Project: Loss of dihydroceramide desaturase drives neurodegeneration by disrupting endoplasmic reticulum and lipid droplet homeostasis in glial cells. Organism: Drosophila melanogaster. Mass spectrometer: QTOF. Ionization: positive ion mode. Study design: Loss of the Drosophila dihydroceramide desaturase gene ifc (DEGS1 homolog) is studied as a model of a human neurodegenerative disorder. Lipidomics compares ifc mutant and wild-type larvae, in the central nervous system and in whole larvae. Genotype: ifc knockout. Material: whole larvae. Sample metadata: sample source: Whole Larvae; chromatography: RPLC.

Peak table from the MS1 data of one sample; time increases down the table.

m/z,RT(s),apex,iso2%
857.756,1432,3.0e3,-
974.910,1433,3.0e3,27
424.363,1433,1.3e3,-
446.311,1433,1.3e3,-
909.787,1433,2.6e3,-
930.847,1433,1.7e3,-
540.535,1434,1.4e3,-
385.379,1435,1.7e3,-
92.012,1436,1.4e3,-
388.263,1438,1.6e3,-
866.816,1439,3.5e3,26
624.636,1439,1.5e3,-
639.657,1442,1.5e3,-
473.266,1445,1.6e3,-
549.415,1445,1.3e3,-
964.926,1447,6.3e3,31
906.848,1447,5.4e3,-
950.910,1447,4.1e3,28
885.787,1447,3.0e3,27
933.866,1447,1.8e3,-
911.802,1448,1.4e3,-
990.943,1448,1.7e3,-
239.150,1448,1.3e3,-
976.926,1448,1.3e3,-
806.795,1450,1.3e3,-
258.279,1450,1.3e3,-
512.503,1451,1.4e3,-
894.847,1452,3.0e3,-
416.300,1452,1.2e3,-
572.487,1453,1.4e3,-
921.866,1453,1.2e3,-
123.087,1455,1.7e3,-
920.864,1456,1.8e3,-
274.156,1456,1.3e3,-
446.311,1458,1.3e3,-
992.957,1460,6.1e3,28
913.819,1460,2.6e3,-
92.012,1460,1.9e3,-
362.254,1460,1.3e3,-
96.069,1460,1.6e3,-
978.942,1461,3.6e3,-
935.880,1461,2.2e3,-
934.879,1462,1.9e3,-
483.412,1462,1.4e3,-
961.898,1463,1.6e3,-
415.213,1463,1.2e3,-
834.826,1464,1.9e3,-
960.895,1464,1.6e3,-
493.408,1464,1.5e3,-
540.447,1465,1.3e3,-
276.196,1465,1.4e3,-
448.329,1466,1.3e3,-
922.879,1467,3.1e3,-
213.191,1467,1.4e3,-
1006.972,1467,1.3e3,-
369.352,1468,2.5e3,-
948.894,1468,1.5e3,-
74.096,1468,1.5e3,-
512.416,1472,1.6e3,-
344.234,1472,1.4e3,-
476.312,1472,1.3e3,-
936.895,1472,3.9e3,-
1020.989,1473,1.5e3,-
962.910,1474,1.6e3,-
490.337,1475,1.3e3,-
388.263,1476,2.0e3,-
275.277,1476,1.2e3,-
540.447,1476,1.2e3,-
862.859,1478,2.6e3,-
950.910,1478,2.6e3,-
530.442,1481,1.9e3,-
448.329,1481,1.3e3,-
344.229,1481,1.5e3,-
517.428,1482,1.3e3,-
274.156,1482,1.3e3,-
420.316,1483,1.5e3,-
964.926,1486,2.4e3,-
712.691,1487,1.6e3,-
123.088,1487,2.4e3,-
416.299,1489,1.4e3,-
890.889,1491,4.7e3,26
452.394,1494,1.6e3,-
395.257,1495,1.4e3,-
402.285,1497,1.4e3,-
992.957,1498,1.6e3,-
96.068,1501,1.4e3,-
502.411,1501,1.5e3,-
74.096,1504,1.3e3,-
432.285,1505,1.6e3,-
476.312,1506,1.4e3,-
556.442,1507,1.3e3,-
123.087,1508,2.0e3,-
92.012,1509,1.5e3,-
96.069,1512,1.3e3,-
144.174,1512,1.3e3,-
652.670,1512,1.3e3,-
712.691,1513,1.3e3,-
213.191,1513,1.3e3,-
490.336,1516,1.2e3,-
93.037,1522,1.3e3,-
420.320,1525,2.0e3,-
82.945,1525,1.3e3,-
402.284,1527,1.4e3,-
344.232,1528,1.2e3,-
129.102,1533,1.3e3,-
239.151,1534,1.3e3,-
90.976,1535,1.3e3,-
490.337,1537,1.2e3,-
96.068,1538,1.5e3,-
230.064,1538,1.2e3,-
504.352,1538,1.4e3,-
92.012,1541,1.3e3,-
344.234,1541,1.2e3,-
493.408,1544,1.3e3,-
275.278,1544,1.2e3,-
118.086,1548,1.4e3,-
261.132,1548,1.3e3,-
344.232,1549,1.2e3,-
74.096,1551,1.4e3,-
415.213,1551,1.3e3,-
448.328,1552,1.3e3,-
388.262,1554,1.6e3,-
96.922,1555,1.4e3,-
158.190,1555,1.2e3,-
275.277,1559,1.3e3,-
276.196,1560,1.3e3,-
420.321,1561,1.7e3,-
201.103,1565,1.5e3,-
614.485,1565,1.3e3,-
402.285,1566,1.4e3,-
123.088,1567,2.3e3,-
97.064,1567,1.7e3,-
123.085,1569,1.7e3,-
96.068,1569,1.3e3,-
388.263,1572,1.5e3,-
93.037,1573,1.3e3,-
122.055,1573,1.3e3,-
96.069,1575,1.4e3,-
324.326,1575,1.3e3,-
639.658,1575,1.3e3,-
628.550,1576,1.3e3,-
74.097,1576,1.3e3,-
430.314,1579,1.2e3,-
432.285,1580,1.4e3,-
82.914,1580,1.2e3,-
180.138,1584,1.3e3,-
283.173,1585,1.6e3,-
586.504,1585,1.4e3,-
344.233,1590,1.3e3,-
540.535,1591,1.2e3,-
122.054,1594,1.5e3,-
460.327,1594,1.3e3,-
432.288,1596,1.3e3,-
549.416,1598,1.2e3,-
96.068,1600,1.5e3,-
324.326,1601,1.4e3,-
122.054,1603,1.4e3,-
97.064,1604,1.3e3,-
228.205,1608,1.3e3,-
420.320,1609,1.6e3,-
92.012,1615,1.3e3,-
84.960,1616,1.4e3,-
93.037,1617,1.3e3,-
